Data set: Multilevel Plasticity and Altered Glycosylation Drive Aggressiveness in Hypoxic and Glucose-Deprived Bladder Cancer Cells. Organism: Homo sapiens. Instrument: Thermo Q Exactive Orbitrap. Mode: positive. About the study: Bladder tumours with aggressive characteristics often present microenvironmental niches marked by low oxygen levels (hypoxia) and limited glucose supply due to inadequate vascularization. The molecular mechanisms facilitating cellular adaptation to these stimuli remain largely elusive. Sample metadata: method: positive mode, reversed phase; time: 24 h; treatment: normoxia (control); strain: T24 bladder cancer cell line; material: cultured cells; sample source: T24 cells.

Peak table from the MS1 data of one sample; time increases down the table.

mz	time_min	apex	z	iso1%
249.185	11.60	9.4e4	-	-
447.345	11.60	5.2e4	-	-
105.070	11.60	4.4e4	-	-
494.494	11.62	5.8e4	-	-
167.107	11.62	4.9e4	-	-
215.125	11.65	8.0e4	-	-
568.479	11.65	6.7e4	-	-
172.153	11.65	5.2e4	-	-
585.469	11.65	4.0e4	-	-
336.326	11.69	1.5e5	-	-
175.015	11.69	9.1e4	-	-
435.382	11.69	5.8e4	-	-
506.500	11.69	5.4e4	-	-
214.016	11.69	4.8e4	-	-
427.378	11.71	2.6e5	1	29
444.405	11.71	1.2e5	-	-
466.469	11.71	5.9e4	-	-
558.522	11.71	4.3e4	-	-
1009.876	11.74	7.2e4	-	-
306.242	11.74	6.3e4	-	-
596.509	11.76	5.0e4	-	-
400.393	11.76	4.7e4	-	-
604.510	11.78	6.6e4	-	-
494.501	11.78	5.2e4	-	-
136.037	11.81	1.7e5	-	-
1012.740	11.81	6.5e4	-	-
109.085	11.81	4.8e4	-	-
600.480	11.81	4.7e4	-	-
607.488	11.81	4.5e4	-	-
524.451	11.83	1.5e5	-	-
591.457	11.83	1.1e5	-	-
470.448	11.83	1.1e5	-	-
573.468	11.83	7.8e4	-	-
532.509	11.83	6.5e4	-	-
150.091	11.83	5.2e4	-	-
705.585	11.85	7.3e4	-	-
773.585	11.85	7.2e4	-	-
456.362	11.85	6.0e4	-	-
1022.880	11.85	5.8e4	-	-
398.378	11.85	5.7e4	-	-
558.523	11.85	5.2e4	-	-
213.023	11.85	4.9e4	-	-
221.190	11.85	4.8e4	-	-
121.966	11.85	4.2e4	-	-
581.474	11.87	1.4e5	-	-
593.473	11.87	1.4e5	-	-
589.442	11.87	8.9e4	-	-
505.426	11.87	8.5e4	-	-
535.396	11.87	8.0e4	-	-
85.077	11.87	6.6e4	-	-
482.493	11.87	5.2e4	-	-
167.107	11.87	5.2e4	-	-
499.451	11.90	1.4e5	-	-
502.468	11.90	9.4e4	-	-
517.427	11.90	5.3e4	-	-
783.569	11.90	4.9e4	-	-
135.117	11.90	4.8e4	-	-
563.427	11.92	1.6e5	1	31
109.011	11.92	1.5e5	-	-
571.452	11.92	6.8e4	-	-
553.500	11.92	6.6e4	-	-
570.523	11.92	5.2e4	-	-
549.469	11.94	1.5e5	-	-
496.507	11.94	1.1e5	-	-
618.564	11.94	6.5e4	-	-
421.366	11.94	5.7e4	-	-
509.455	11.94	5.3e4	-	-
314.146	11.94	5.2e4	-	-
441.410	11.94	5.2e4	-	-
769.591	11.96	6.8e4	-	-
1025.911	11.99	5.8e4	-	-
600.481	12.01	4.4e4	-	-
494.495	12.03	5.0e4	-	-
565.443	12.05	2.7e5	1	39
540.431	12.05	2.2e5	-	-
511.451	12.05	1.5e5	-	-
179.072	12.05	1.5e5	-	-
504.485	12.05	1.0e5	-	-
538.416	12.05	8.9e4	-	-
795.607	12.05	4.8e4	-	-
463.395	12.08	5.7e4	-	-
614.496	12.08	4.9e4	-	-
177.102	12.08	4.7e4	-	-
547.396	12.08	4.6e4	-	-
527.484	12.10	1.8e5	-	-
114.111	12.10	9.4e4	-	-
563.483	12.10	8.8e4	-	-
509.381	12.10	6.9e4	-	-
435.382	12.10	4.6e4	-	-
443.443	12.10	4.6e4	-	-
134.064	12.12	2.5e5	-	-
136.038	12.12	1.8e5	-	-
136.032	12.12	1.7e5	-	-
453.410	12.12	8.3e4	-	-
204.102	12.12	4.6e4	-	-
577.499	12.12	4.5e4	-	-
562.464	12.14	2.3e5	-	-
512.477	12.14	6.1e4	-	-
536.518	12.14	4.8e4	-	-
126.091	12.14	4.8e4	-	-
481.459	12.14	4.4e4	-	-
479.482	12.17	2.9e5	-	-
491.482	12.17	2.9e5	-	-
501.466	12.17	1.9e5	-	-
579.458	12.17	1.7e5	-	-
516.482	12.17	1.5e5	-	-
577.442	12.17	1.5e5	-	-
602.495	12.17	7.1e4	-	-
605.472	12.17	6.5e4	-	-
767.575	12.17	6.2e4	-	-
471.420	12.17	5.9e4	-	-
557.438	12.17	5.9e4	-	-
467.444	12.17	5.5e4	-	-
502.440	12.17	5.2e4	-	-
1010.880	12.17	5.0e4	-	-
832.237	12.17	4.8e4	-	-
495.439	12.17	4.3e4	-	-
550.465	12.19	3.0e5	-	-
239.149	12.19	2.4e5	-	-
758.219	12.19	1.2e5	-	-
560.450	12.19	1.1e5	-	-
561.468	12.19	1.1e5	-	-
160.079	12.19	8.4e4	-	-
587.484	12.19	6.5e4	-	-
1034.880	12.19	6.2e4	-	-
527.467	12.19	5.2e4	-	-
135.080	12.19	4.5e4	-	-
136.028	12.21	2.8e5	-	-
567.458	12.21	2.7e5	-	-
541.484	12.21	1.2e5	-	-
1023.893	12.21	7.8e4	1	63
1045.876	12.21	6.0e4	-	-
398.378	12.21	5.5e4	-	-
724.526	12.21	5.1e4	-	-
1048.897	12.21	5.1e4	1	94
603.457	12.21	5.0e4	-	-
400.394	12.21	4.6e4	-	-
484.463	12.24	1.9e5	-	-
549.411	12.24	1.2e5	-	-
575.485	12.24	8.1e4	-	-
147.092	12.24	7.0e4	-	-
1031.859	12.24	5.4e4	-	-
123.055	12.24	5.3e4	-	-
1007.860	12.24	5.3e4	-	-
836.612	12.24	4.9e4	-	-
121.051	12.26	2.7e5	-	-
284.295	12.26	6.6e4	-	-
1037.910	12.26	5.5e4	-	-
139.988	12.26	5.2e4	-	-
546.524	12.26	5.0e4	-	-
184.073	12.26	4.9e4	-	-
585.469	12.26	4.9e4	-	-
793.588	12.26	4.8e4	-	-
500.453	12.26	4.7e4	-	-
553.484	12.28	1.4e5	-	-
156.051	12.28	1.1e5	-	-
568.460	12.28	1.0e5	-	-
1033.876	12.28	7.4e4	-	-
174.092	12.28	6.6e4	-	-
84.509	12.28	4.6e4	-	-
214.016	12.28	4.4e4	-	-
610.182	12.30	4.6e4	-	-
109.076	12.33	1.2e5	-	-
150.086	12.33	3.9e4	-	-
1047.893	12.35	7.8e4	-	-
531.515	12.35	6.6e4	-	-
482.493	12.35	5.7e4	-	-
101.060	12.35	5.1e4	-	-
214.126	12.35	4.4e4	-	-
168.124	12.37	6.6e4	-	-
150.091	12.37	5.5e4	-	-
507.511	12.37	5.4e4	-	-
167.107	12.37	5.2e4	-	-
534.436	12.37	5.1e4	-	-
314.146	12.37	4.7e4	-	-
574.465	12.39	1.5e5	-	-
520.509	12.39	1.0e5	-	-
215.125	12.39	6.7e4	-	-
534.459	12.39	5.1e4	-	-
538.465	12.42	3.1e5	-	-
525.467	12.42	1.7e5	-	-
537.468	12.42	1.6e5	-	-
508.509	12.42	1.2e5	-	-
588.480	12.42	1.0e5	-	-
518.501	12.42	6.9e4	-	-
582.492	12.42	6.4e4	-	-
291.253	12.42	5.9e4	-	-
517.427	12.42	5.8e4	-	-
455.444	12.42	4.5e4	-	-
760.221	12.42	3.9e4	-	-
564.480	12.44	3.0e5	-	-
526.465	12.44	2.7e5	-	-
528.481	12.44	2.6e5	-	-
530.496	12.44	1.6e5	-	-
571.489	12.44	1.0e5	-	-
510.523	12.44	9.0e4	-	-
586.465	12.44	8.5e4	-	-
551.467	12.44	8.3e4	-	-
575.427	12.44	8.1e4	-	-
534.523	12.44	8.1e4	-	-
